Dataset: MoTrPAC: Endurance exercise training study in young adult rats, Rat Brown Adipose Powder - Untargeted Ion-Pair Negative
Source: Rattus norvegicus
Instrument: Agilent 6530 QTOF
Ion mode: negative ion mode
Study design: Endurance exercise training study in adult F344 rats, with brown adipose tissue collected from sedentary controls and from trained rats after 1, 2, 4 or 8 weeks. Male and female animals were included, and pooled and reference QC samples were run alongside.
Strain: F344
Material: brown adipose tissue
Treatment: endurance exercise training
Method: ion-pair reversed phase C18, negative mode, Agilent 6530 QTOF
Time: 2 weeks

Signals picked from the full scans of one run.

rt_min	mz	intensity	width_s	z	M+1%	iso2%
15.01	546.286	3.6e3	7	-	-	-
15.01	620.357	3.4e3	5	-	-	-
15.01	63.993	3.3e3	35	-	-	-
15.01	826.223	3.2e3	6	-	-	-
15.01	1189.565	2.8e3	4	-	-	-
15.03	558.287	7.4e3	5	1	29	-
15.03	844.515	6.1e3	8	1	58	23
15.03	646.233	5.5e3	7	1	27	-
15.03	543.306	4.8e3	6	-	-	-
15.03	731.210	3.6e3	6	1	31	-
15.03	1175.599	3.4e3	4	1	70	-
15.03	564.332	3.2e3	4	1	49	-
15.03	1165.567	3.1e3	4	1	61	-
15.03	386.237	2.5e3	4	-	-	-
15.03	554.301	2.2e3	7	-	-	-
15.03	970.353	2.1e3	5	-	-	-
15.04	1097.678	8.7e3	4	1	68	-
15.04	504.310	6.2e3	6	-	-	-
15.04	1080.588	6.2e3	5	1	65	30
15.04	830.501	4.0e3	5	1	59	18
15.04	748.301	2.7e3	6	-	-	-
15.04	816.484	2.4e3	8	-	-	-
15.04	929.495	2.3e3	7	1	42	-
15.04	816.188	2.3e3	6	-	-	-
15.06	858.531	7.8e3	5	1	44	21
15.06	271.228	4.3e3	5	-	-	-
15.06	349.205	3.2e3	5	-	-	-
15.08	921.230	1.1e4	7	1	28	-
15.08	433.236	8.9e3	6	1	28	-
15.08	496.231	7.1e3	5	-	-	-
15.08	1006.207	6.1e3	7	1	34	12
15.08	1116.634	6.0e3	5	1	67	26
15.08	496.263	5.7e3	4	-	-	-
15.08	1091.184	4.5e3	7	1	36	-
15.08	447.214	3.2e3	4	-	-	-
15.08	1176.160	2.7e3	6	1	46	-
15.08	943.510	2.5e3	5	1	61	-
15.09	337.206	1.1e4	4	1	22	-
15.09	852.236	8.4e3	5	1	23	-
15.09	424.178	7.9e3	12	-	-	-
15.09	1050.318	7.6e3	7	1	46	-
15.09	679.307	5.2e3	5	1	36	24
15.09	937.213	5.0e3	5	-	-	-
15.09	251.201	4.4e3	4	-	-	-
15.09	568.251	3.3e3	4	-	-	-
15.09	447.251	2.9e3	6	-	-	-
15.09	608.345	2.8e3	6	-	-	-
15.09	496.305	2.7e3	12	-	-	-
15.11	567.289	4.8e3	5	-	-	-
15.11	611.271	4.2e3	5	-	-	-
15.11	1022.190	2.8e3	4	-	-	-
15.11	472.303	2.5e3	6	-	-	-
15.11	1107.170	2.4e3	5	-	-	-
15.13	647.321	7.8e3	6	-	-	-
15.13	628.360	6.4e3	6	1	46	-
15.13	307.196	6.1e3	5	-	-	-
15.13	1076.652	5.2e3	5	1	50	-
15.13	537.257	3.9e3	5	-	-	-
15.13	464.279	3.4e3	5	-	-	-
15.13	1161.631	2.6e3	5	1	66	-
15.14	897.231	1.1e4	6	1	25	-
15.14	1052.653	6.2e3	5	1	77	-
15.14	639.326	4.5e3	5	1	44	-
15.14	636.352	4.0e3	6	1	35	-
15.14	834.531	3.6e3	7	1	62	20
15.14	1137.630	3.4e3	5	1	72	-
15.14	680.362	3.3e3	5	1	39	-
15.14	569.323	3.0e3	9	-	-	-
15.14	648.335	2.9e3	8	-	-	-
15.14	765.468	2.7e3	6	-	-	-
15.16	573.423	6.1e3	5	1	28	-
15.16	982.209	5.6e3	6	1	46	-
15.16	1067.186	4.9e3	5	1	34	-
15.16	1152.165	3.2e3	6	1	52	-
15.16	629.244	2.3e3	5	-	-	-
15.16	806.501	2.1e3	5	-	-	-
15.16	480.310	2.1e3	5	-	-	-
15.18	607.262	6.0e3	5	1	27	-
15.18	656.832	5.4e3	8	-	-	-
15.18	486.877	5.3e3	11	-	-	-
15.18	473.231	4.8e3	4	1	23	-
15.18	593.366	2.6e3	5	1	51	-
15.18	592.324	2.3e3	8	-	-	-
15.18	574.331	2.2e3	4	-	-	-
15.19	572.303	9.0e3	8	1	38	-
15.19	594.268	8.0e3	7	1	40	-
15.19	381.232	7.5e3	5	1	39	-
15.19	679.248	5.3e3	4	-	-	-
15.19	594.132	4.5e3	10	1	24	-
15.19	741.810	4.5e3	9	-	-	-
15.19	297.244	4.2e3	7	1	19	-
15.19	401.899	4.0e3	12	-	-	-
15.19	679.111	3.7e3	6	-	-	-
15.19	764.226	3.6e3	4	-	-	-
15.19	911.764	3.5e3	8	-	-	-
15.19	764.088	3.4e3	5	-	-	-
15.19	656.367	2.6e3	5	-	-	-
15.19	996.742	2.4e3	9	-	-	-
15.19	849.201	2.2e3	4	-	-	-
15.19	425.181	2.2e3	11	-	-	-
15.19	657.279	2.1e3	4	-	-	-
15.21	438.269	7.1e3	4	1	20	-
15.21	571.854	5.6e3	11	-	-	-
15.21	826.787	4.1e3	8	-	-	-
15.21	593.307	3.2e3	5	-	-	-
15.21	316.921	2.8e3	10	-	-	-
15.21	231.944	2.8e3	11	-	-	-
15.21	62.988	2.6e3	27	-	-	-
15.23	716.256	8.6e3	5	1	25	-
15.23	502.294	8.0e3	5	1	31	-
15.23	801.235	5.9e3	6	1	26	-
15.23	425.258	5.5e3	5	1	29	-
15.23	458.349	5.4e3	5	1	41	-
15.23	527.296	5.1e3	6	-	-	-
15.23	570.325	4.7e3	6	1	41	-
15.23	886.210	4.6e3	6	1	30	-
15.23	549.320	4.3e3	7	-	-	-
15.23	461.322	3.9e3	8	-	-	-
15.23	971.192	3.3e3	5	-	-	-
15.23	1056.168	2.9e3	4	1	35	-
15.23	719.275	2.6e3	4	-	-	-
15.23	561.360	2.2e3	10	-	-	-
15.24	753.291	7.6e3	5	1	32	-
15.24	648.249	7.3e3	4	-	-	-
15.24	838.269	7.1e3	4	-	-	-
15.24	733.226	5.7e3	5	-	-	-
15.24	692.315	4.6e3	5	1	51	-
15.24	460.283	4.4e3	5	-	-	-
15.24	923.248	4.2e3	4	-	-	-
15.24	543.327	3.2e3	5	-	-	-
15.24	713.353	3.1e3	4	-	-	-
15.24	386.196	3.0e3	5	-	-	-
15.24	461.366	2.7e3	6	-	-	-
15.24	1008.226	2.7e3	4	-	-	-
15.24	432.216	2.7e3	5	-	-	-
15.24	383.222	2.7e3	4	-	-	-
15.24	161.093	2.6e3	6	-	-	-
15.24	940.622	2.6e3	4	-	-	-
15.24	367.231	2.4e3	13	-	-	-
15.26	585.305	8.8e3	5	1	33	-
15.26	687.383	7.0e3	5	1	42	-
15.26	707.211	5.3e3	7	-	-	-
15.26	481.329	5.3e3	5	1	39	-
15.26	469.285	3.6e3	5	-	-	-
15.26	792.187	3.3e3	3	-	-	-
15.26	1058.604	3.1e3	4	-	-	-
15.26	665.339	2.5e3	5	-	-	-
15.26	684.409	2.5e3	6	1	46	-
15.26	662.365	2.4e3	5	-	-	-
15.26	513.311	2.3e3	4	-	-	-
15.28	1078.668	8.3e3	5	1	62	-
15.28	622.233	8.3e3	4	-	-	-
15.28	973.626	6.6e3	4	1	69	-
15.28	644.320	5.9e3	3	-	-	-
15.28	1019.651	5.1e3	5	1	59	32
15.28	1163.644	3.7e3	4	1	64	-
15.28	633.350	2.5e3	7	-	-	-
15.29	1032.588	1.0e4	5	1	58	17
15.29	534.282	8.9e3	5	1	31	-
15.29	1117.565	4.8e3	5	1	46	-
15.29	905.564	4.8e3	5	1	29	-
15.29	362.195	4.3e3	6	-	-	-
15.29	359.220	3.8e3	5	-	-	-
15.29	515.274	3.7e3	5	-	-	-
15.29	385.271	2.2e3	7	-	-	-
15.31	540.331	7.4e3	6	1	34	-
15.31	1134.655	6.7e3	5	1	54	-
15.31	143.991	3.7e3	13	-	-	-
15.31	820.516	3.5e3	11	1	70	22
15.31	530.305	3.4e3	5	-	-	-
15.31	382.296	3.2e3	5	-	-	-
15.31	1131.678	3.2e3	5	1	66	-
15.31	528.474	3.0e3	18	1	54	-
15.31	718.352	2.9e3	8	1	32	-
15.33	455.410	5.8e3	4	-	-	-
15.33	806.501	5.0e3	8	-	-	-
15.33	807.507	4.8e3	6	1	31	-
15.33	721.326	4.1e3	7	1	32	-
15.33	477.392	3.2e3	4	-	-	-
15.33	724.302	3.1e3	8	1	42	-
15.33	804.538	2.9e3	7	-	-	-
15.33	394.181	2.2e3	4	-	-	-
15.34	904.568	4.4e3	5	-	-	-
15.36	1004.337	1.1e4	9	1	54	24
15.36	950.386	9.3e3	5	1	45	19
15.36	572.316	7.9e3	5	1	29	9
15.36	1045.666	7.6e3	5	1	59	22
15.36	982.209	6.7e3	6	-	-	-
15.36	351.221	6.0e3	4	-	-	-
15.36	484.364	4.6e3	6	1	43	-
15.36	1067.187	4.5e3	5	1	27	-
15.36	1094.648	4.3e3	5	1	66	-
15.36	608.356	4.0e3	8	-	-	-
15.36	1067.649	3.4e3	4	1	48	-
15.36	381.247	2.6e3	14	-	-	-
15.36	1152.626	2.6e3	6	-	-	-
15.36	569.343	2.2e3	7	-	-	-
15.36	1026.318	2.1e3	12	1	55	-
15.38	684.298	7.2e3	5	-	-	-
15.38	487.340	2.4e3	6	-	-	-
